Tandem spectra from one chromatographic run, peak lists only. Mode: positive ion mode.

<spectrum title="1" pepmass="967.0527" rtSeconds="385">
<productMz>244.0823 299.8717 330.0091 355.1521 541.2758 555.8354 677.9756 680.8067 698.8873 750.9321 789.9767 792.8223 794.3506 844.7274 846.4641 914.2088 922.0140 923.0065 924.0124 928.9514 944.0826 962.9465</productMz>
<intensity>4104 1611 1854 1398 1307 1732 760 1702 1398 1003 942 1185 1185 851 1125 1946 10000 5166 1550 942 1064 2310</intensity>
</spectrum>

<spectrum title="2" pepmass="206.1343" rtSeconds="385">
<productMz>76.0719 102.0527 133.9208 141.9784 158.1083 163.0460 171.1166 185.1192 187.1114 188.1359 200.8974 206.1360</productMz>
<intensity>1996 2169 1305 2303 2053 1305 1171 979 1766 2207 1421 10000</intensity>
</spectrum>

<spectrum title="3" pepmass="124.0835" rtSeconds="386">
<productMz>115.9622 124.0852</productMz>
<intensity>749 10000</intensity>
</spectrum>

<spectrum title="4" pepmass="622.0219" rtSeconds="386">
<productMz>90.0627 204.9777 212.9093 229.9250 246.9155 267.9437 271.0256 289.9398 329.9561 331.9541 393.9566 433.3812 455.9725 457.7751 457.9986 475.9935 495.6691 539.9979 541.0156 542.7560 603.3715 622.0267</productMz>
<intensity>775 599 844 1040 579 746 481 1237 726 765 628 520 1570 873 697 569 717 589 775 451 579 10000</intensity>
</spectrum>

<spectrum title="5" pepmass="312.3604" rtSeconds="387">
<productMz>169.1954 169.9840 242.8539 250.1381 254.8643 257.0544 310.2878 312.3580</productMz>
<intensity>1130 922 1270 261 661 852 1096 10000</intensity>
</spectrum>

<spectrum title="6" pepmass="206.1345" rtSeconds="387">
<productMz>102.0546 114.0536 164.0805 175.1069 188.1246 190.0887 190.1280 206.1354</productMz>
<intensity>1044 783 948 619 1277 435 367 10000</intensity>
</spectrum>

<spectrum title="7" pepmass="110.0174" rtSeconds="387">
<productMz>83.4943 89.5031 97.5152 98.5089 99.5105 108.5166</productMz>
<intensity>684 1555 1602 10000 4819 1912</intensity>
</spectrum>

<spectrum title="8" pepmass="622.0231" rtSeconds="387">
<productMz>228.1194 251.1807 251.2954 289.9384 310.0055 337.0965 374.9548 385.8711 395.9577 396.9651 477.9896 480.8353 494.5909 517.1793 535.2568 539.9958 540.0311 547.8827 557.6672 619.3954 622.0262</productMz>
<intensity>713 399 421 594 723 205 1004 475 1199 1037 1274 745 778 637 486 572 799 572 659 918 10000</intensity>
</spectrum>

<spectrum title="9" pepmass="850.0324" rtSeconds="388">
<productMz>189.9375 227.9293 277.1638 299.9319 322.8417 322.9209 374.0863 530.9606 533.4971 554.8489 610.9839 638.5922 648.6590 650.9683 759.7997 767.4496 807.8804 808.0007 809.0659 835.0690 846.2709 850.0396</productMz>
<intensity>4385 4016 2583 2705 2255 2910 2377 2213 3730 2910 3074 2622 2377 4138 3074 2747 2090 10000 1885 3074 2213 4099</intensity>
</spectrum>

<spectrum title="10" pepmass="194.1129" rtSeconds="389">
<productMz>135.0417 151.1098 153.0278 169.9521 176.0353 178.1511 194.1153</productMz>
<intensity>1145 1194 1274 1242 1177 339 10000</intensity>
</spectrum>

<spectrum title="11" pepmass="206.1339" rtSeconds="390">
<productMz>163.1032 167.0148 170.1120 188.1305 189.1011 206.1341</productMz>
<intensity>778 578 1387 724 724 10000</intensity>
</spectrum>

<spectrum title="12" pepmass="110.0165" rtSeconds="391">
<productMz>77.9955 96.0059 98.0100 110.0166</productMz>
<intensity>5146 3555 3816 10000</intensity>
</spectrum>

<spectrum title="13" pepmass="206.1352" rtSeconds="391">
<productMz>76.0718 152.1072 164.0792 165.1064 170.1149 171.1182 188.1232 190.0959 206.1351</productMz>
<intensity>1381 837 963 977 1311 1018 2175 1270 10000</intensity>
</spectrum>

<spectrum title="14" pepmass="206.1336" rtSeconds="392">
<productMz>102.0486 149.0925 153.0895 170.1199 188.1278</productMz>
<intensity>3669 1942 2878 5038 10000</intensity>
</spectrum>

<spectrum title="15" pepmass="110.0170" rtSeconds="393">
<productMz>81.9389 85.9266 97.0272 98.0119 99.0092</productMz>
<intensity>9174 2110 10000 6974 8994</intensity>
</spectrum>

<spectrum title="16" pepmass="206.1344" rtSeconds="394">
<productMz>185.1297 188.1269 189.1093 204.1675 206.1361</productMz>
<intensity>1210 931 1039 632 10000</intensity>
</spectrum>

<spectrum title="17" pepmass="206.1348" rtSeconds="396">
<productMz>102.0505 126.0901 142.1199 170.1260 177.1163 188.1252 206.1371</productMz>
<intensity>1008 967 939 760 994 1050 10000</intensity>
</spectrum>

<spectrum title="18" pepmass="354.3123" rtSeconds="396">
<productMz>89.0362 111.0590 112.0704 141.1675 145.1042 184.9493 224.1822 228.1192 284.8443 295.2971 296.2796 300.0436 309.9972 313.2897 313.8198 325.2115 331.3021 332.9503 336.2361 354.3176</productMz>
<intensity>1558 1223 815 961 640 640 786 2664 699 1805 1019 903 873 2649 975 495 7979 1310 815 10000</intensity>
</spectrum>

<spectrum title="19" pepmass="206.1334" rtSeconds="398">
<productMz>76.0732 103.0931 146.9919 170.1161 170.9413 171.0349 176.0068 188.1196 206.1349</productMz>
<intensity>395 1175 233 1246 126 197 762 233 10000</intensity>
</spectrum>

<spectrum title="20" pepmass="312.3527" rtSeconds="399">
<productMz>192.8436 193.0158 232.9005 294.0533 312.3545</productMz>
<intensity>1815 2421 1688 1210 10000</intensity>
</spectrum>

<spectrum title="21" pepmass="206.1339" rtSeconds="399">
<productMz>85.0629 102.0496 143.9927 148.0900 188.1279 189.1153 206.1364</productMz>
<intensity>1132 1740 1115 1317 1841 287 10000</intensity>
</spectrum>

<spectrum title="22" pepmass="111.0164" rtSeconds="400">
<productMz>86.9376 89.9356</productMz>
<intensity>10000 2742</intensity>
</spectrum>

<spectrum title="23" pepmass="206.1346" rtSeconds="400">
<productMz>76.0665 102.0526 158.1172 170.1156 188.1224 190.0419 206.1378</productMz>
<intensity>833 1259 874 1311 1831 1061 10000</intensity>
</spectrum>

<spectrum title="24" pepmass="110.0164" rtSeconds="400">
<productMz>82.9987 89.0040 100.0098 106.0094 110.0154</productMz>
<intensity>9917 3496 7803 4958 10000</intensity>
</spectrum>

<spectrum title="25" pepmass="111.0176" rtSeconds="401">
<productMz>78.9943 98.0024 99.0121 99.0470 100.0115 109.0184</productMz>
<intensity>8359 1721 10000 2050 9834 10000</intensity>
</spectrum>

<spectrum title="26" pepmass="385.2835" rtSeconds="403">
<productMz>142.9418 213.0557 299.8369 344.8761 368.3612 368.3807 383.3118 383.3433 383.4344</productMz>
<intensity>8901 7944 9451 8493 6574 8493 2877 1643 10000</intensity>
</spectrum>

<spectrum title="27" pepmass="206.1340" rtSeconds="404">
<productMz>76.0746 165.0447 187.9966 188.1215 206.1364</productMz>
<intensity>1833 764 917 1750 10000</intensity>
</spectrum>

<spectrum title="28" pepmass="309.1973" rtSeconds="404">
<productMz>246.9755 268.0179 268.9177 291.1277</productMz>
<intensity>10000 5055 4395 3737</intensity>
</spectrum>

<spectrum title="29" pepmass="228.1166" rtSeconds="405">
<productMz>121.1071 128.9462 137.1282 156.8958 209.1912 211.1317 228.1179</productMz>
<intensity>373 794 1653 989 1265 1766 10000</intensity>
</spectrum>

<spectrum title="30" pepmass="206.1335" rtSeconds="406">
<productMz>102.0509 124.0800 131.0633 170.1151 170.1469 186.9524 188.1282 206.1358</productMz>
<intensity>648 1248 213 193 1083 754 687 10000</intensity>
</spectrum>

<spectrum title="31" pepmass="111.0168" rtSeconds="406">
<productMz>98.9889 99.0081 100.0086</productMz>
<intensity>3534 9798 10000</intensity>
</spectrum>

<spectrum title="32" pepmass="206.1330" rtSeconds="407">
<productMz>95.0492 156.0961 170.1075 188.1319 206.1367</productMz>
<intensity>1146 679 730 659 10000</intensity>
</spectrum>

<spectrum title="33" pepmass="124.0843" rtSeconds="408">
<productMz>123.0727 123.8186 124.0394 124.0852</productMz>
<intensity>363 514 1163 10000</intensity>
</spectrum>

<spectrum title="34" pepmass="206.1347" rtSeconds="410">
<productMz>102.0520 137.9617 170.1154 171.1246 188.1253 190.1050 206.1367</productMz>
<intensity>1533 1190 3706 1213 4485 1327 10000</intensity>
</spectrum>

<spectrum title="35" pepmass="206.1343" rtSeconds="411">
<productMz>86.0549 170.1107 188.1232 188.8234</productMz>
<intensity>6276 2403 10000 2636</intensity>
</spectrum>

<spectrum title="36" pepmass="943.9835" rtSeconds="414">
<productMz>158.9588 223.0952 340.7111 356.7501 360.9203 613.0213 759.4541 772.0370 786.4465 832.8740 850.4579 878.8040 882.1866 887.1483 891.5096 905.5880 941.9807 943.9834</productMz>
<intensity>1659 1460 2228 1188 1387 1732 1633 990 1089 718 1559 693 1064 792 1238 1633 2178 10000</intensity>
</spectrum>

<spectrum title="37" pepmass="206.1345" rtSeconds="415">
<productMz>76.0737 80.9485 102.0560 147.0802 170.1189 186.9577 188.1266 188.1589 206.1383</productMz>
<intensity>1284 731 808 901 893 621 2050 876 10000</intensity>
</spectrum>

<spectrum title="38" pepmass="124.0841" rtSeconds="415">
<productMz>101.5267 115.9607 124.0824</productMz>
<intensity>1111 1081 10000</intensity>
</spectrum>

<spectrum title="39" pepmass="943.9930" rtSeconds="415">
<productMz>226.1202 246.8687 299.1213 326.7713 414.0072 487.0144 487.8414 578.4598 637.0390 659.6490 663.9000 682.7703 824.4828 874.6910 883.0878 901.0040 903.0275 922.9376</productMz>
<intensity>8216 10000 8491 8765 6164 8353 8079 2739 6987 5340 6712 7393 5203 4794 4931 5889 4657 8765</intensity>
</spectrum>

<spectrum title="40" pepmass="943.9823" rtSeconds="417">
<productMz>205.0039 254.8156 304.9633 308.7623 383.7712 541.7516 557.8884 597.8387 614.7657 614.8316 615.1799 623.7854 665.9567 685.5222 710.7963 737.9538 754.3297 793.5027 885.0359 909.3334</productMz>
<intensity>6097 4024 2196 8174 10000 7686 8048 9145 5976 5609 1342 7560 5734 6464 3292 3903 6097 7686 7319 3292</intensity>
</spectrum>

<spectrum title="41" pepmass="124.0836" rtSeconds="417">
<productMz>84.9586 115.9601 124.0844</productMz>
<intensity>1377 1975 10000</intensity>
</spectrum>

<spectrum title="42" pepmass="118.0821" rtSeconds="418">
<productMz>117.0271 118.0842 118.1130 118.1610</productMz>
<intensity>965 10000 1145 199</intensity>
</spectrum>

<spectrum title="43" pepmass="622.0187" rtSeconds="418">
<productMz>204.9773 206.9677 219.0614 261.9825 267.1194 268.9328 278.0342 289.9405 291.2381 312.9453 331.9418 336.9367 393.9659 416.9597 434.6819 478.0017 493.9663 519.6951 534.6891 541.0090 558.0190 619.3085</productMz>
<intensity>6516 3554 5553 4294 4223 2962 7257 4740 4665 4444 2518 4073 4444 4815 2741 3481 5111 3110 4369 10000 4815 3927</intensity>
</spectrum>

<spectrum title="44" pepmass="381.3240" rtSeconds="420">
<productMz>278.9952 355.7440 361.3134 363.3162 366.3029 379.2880 381.3289</productMz>
<intensity>2086 1748 1503 2761 1810 1288 10000</intensity>
</spectrum>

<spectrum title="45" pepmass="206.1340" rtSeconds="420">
<productMz>115.0829 160.9982 178.0950 188.1453</productMz>
<intensity>5681 6819 8412 10000</intensity>
</spectrum>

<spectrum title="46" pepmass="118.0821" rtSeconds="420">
<productMz>117.9574 118.0838 118.3183 118.4932</productMz>
<intensity>1179 10000 409 457</intensity>
</spectrum>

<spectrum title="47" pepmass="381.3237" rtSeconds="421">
<productMz>133.0089 265.1392 339.1787 341.1291 363.3026 375.8500 379.2386</productMz>
<intensity>4114 4769 6451 10000 3647 6916 8505</intensity>
</spectrum>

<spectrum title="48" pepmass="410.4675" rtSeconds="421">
<productMz>167.0385 206.9347 214.2604 226.0716 228.1432 236.8121 291.9692 348.1597 363.2936 410.4703</productMz>
<intensity>1799 4436 2720 2301 1674 1589 3096 4309 1171 10000</intensity>
</spectrum>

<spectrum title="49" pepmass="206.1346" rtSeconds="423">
<productMz>76.0715 124.0727 161.0109 170.1165 188.1316 206.1383</productMz>
<intensity>820 542 564 352 1560 10000</intensity>
</spectrum>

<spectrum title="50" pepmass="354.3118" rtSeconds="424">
<productMz>77.0062 89.0400 99.0603 117.0782 118.0782 127.0882 131.0484 149.0808 167.0408 222.0532 230.1310 256.8587 280.0621 295.0375 312.1211 314.2879 331.2995 332.3015 333.2955 337.3092 351.2968 354.3154</productMz>
<intensity>1221 694 1388 1247 1054 1864 797 1041 823 900 848 732 668 720 707 668 5464 1890 630 514 514 10000</intensity>
</spectrum>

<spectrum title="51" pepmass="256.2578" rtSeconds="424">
<productMz>97.0990 127.1463 138.9033 159.0747 177.9764 179.1570 197.1329 217.0232 238.0271 256.2613</productMz>
<intensity>481 366 463 396 622 469 616 573 372 10000</intensity>
</spectrum>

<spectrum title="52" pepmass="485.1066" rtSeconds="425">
<productMz>167.0472 220.9856 226.0655 251.1854 272.0194 284.0537 289.0743 300.0562 301.1455 304.9926 381.3888 420.2320 434.4986 465.4169 485.1117</productMz>
<intensity>604 1035 449 932 397 449 432 759 595 509 406 638 621 155 10000</intensity>
</spectrum>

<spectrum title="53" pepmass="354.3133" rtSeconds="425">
<productMz>103.0532 113.0764 121.0668 149.0967 216.9282 253.2762 285.2505 292.8127 313.2896 314.2969 314.3301 321.3077 331.3013 332.3056 339.0540 352.3550 354.3139</productMz>
<intensity>776 410 797 927 733 582 345 711 2673 1067 442 507 6304 1616 991 550 10000</intensity>
</spectrum>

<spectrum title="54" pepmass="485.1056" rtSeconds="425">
<productMz>149.0396 186.0404 205.1196 206.0958 223.0836 224.0620 224.0867 225.0647 234.1837 262.9139 263.7816 304.9062 358.7632 374.0886 379.9299 419.7527 421.9613 441.9144 449.9177 467.0617 485.1090</productMz>
<intensity>701 637 526 247 446 669 438 390 844 462 358 390 486 462 406 334 526 486 390 446 10000</intensity>
</spectrum>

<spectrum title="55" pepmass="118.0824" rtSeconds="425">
<productMz>117.9712 118.0286 118.0838</productMz>
<intensity>1263 974 10000</intensity>
</spectrum>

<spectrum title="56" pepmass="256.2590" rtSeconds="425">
<productMz>111.0785 135.9684 143.0131 145.1685 167.1655 175.9609 189.9860 199.0907 200.2050 213.2465 213.9219 237.0523 243.1382 251.8665 256.2622</productMz>
<intensity>1246 947 548 615 1130 615 930 1478 1462 1528 1030 199 1262 1445 10000</intensity>
</spectrum>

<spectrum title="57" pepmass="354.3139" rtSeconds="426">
<productMz>89.0359 99.0605 101.0335 117.0730 131.1048 147.0845 158.9586 190.8467 228.1164 233.1884 240.9413 277.2172 294.2712 313.2865 320.0072 331.2986 332.2990 334.2978 336.2939 338.3445 349.3052 354.3143</productMz>
<intensity>662 867 723 624 495 586 495 693 860 502 510 472 784 2815 601 5244 1111 479 510 1195 1027 10000</intensity>
</spectrum>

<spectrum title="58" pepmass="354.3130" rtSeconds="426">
<productMz>75.0193 80.9501 95.0137 111.1107 113.0807 145.1066 164.9174 201.0472 209.2278 228.1173 253.3102 265.2306 286.2727 295.2841 296.0333 301.2648 313.2876 314.2868 331.3011 332.3018 333.2967 354.3149</productMz>
<intensity>585 366 774 414 472 597 472 407 378 1937 425 396 407 407 431 479 2073 455 4436 1554 390 10000</intensity>
</spectrum>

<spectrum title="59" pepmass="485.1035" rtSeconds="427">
<productMz>107.9584 206.1360 270.8890 280.0761 289.8715 299.0696 339.2277 356.1854 385.0508 402.0165 406.8349 416.8975 429.0262 470.8178</productMz>
<intensity>8943 5768 5650 8003 4119 5768 6355 10000 7412 8356 8121 9178 4354 8708</intensity>
</spectrum>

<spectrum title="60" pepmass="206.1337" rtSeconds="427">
<productMz>102.0546 124.0710 147.1243 206.1367</productMz>
<intensity>948 756 912 10000</intensity>
</spectrum>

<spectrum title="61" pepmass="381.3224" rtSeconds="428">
<productMz>80.9440 82.9375 86.0931 254.8148 301.1780 304.0178 321.7423 339.8292 363.3337 381.3242</productMz>
<intensity>1654 1630 2206 1554 1680 2056 1428 2607 551 10000</intensity>
</spectrum>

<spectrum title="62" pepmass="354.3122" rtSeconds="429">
<productMz>77.0031 100.0637 101.0406 111.1150 127.0904 129.0675 131.0989 145.1053 185.1503 228.1170 263.2328 275.2758 295.1833 295.2794 313.2902 314.2859 315.3368 331.3033 331.3656 332.3037 333.2966 338.3271</productMz>
<intensity>1233 900 2618 1815 1316 582 1011 1177 1039 1995 762 1469 928 2120 4903 2743 873 10000 928 8466 1177 1801</intensity>
</spectrum>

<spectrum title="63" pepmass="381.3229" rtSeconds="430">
<productMz>195.1061 279.0908 318.2353 322.2537 334.2799 338.7618 363.3115 381.3264</productMz>
<intensity>1793 578 717 1155 1494 677 1116 10000</intensity>
</spectrum>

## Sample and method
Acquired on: maXis
Sample: run type: blank
Dataset: skin swabs
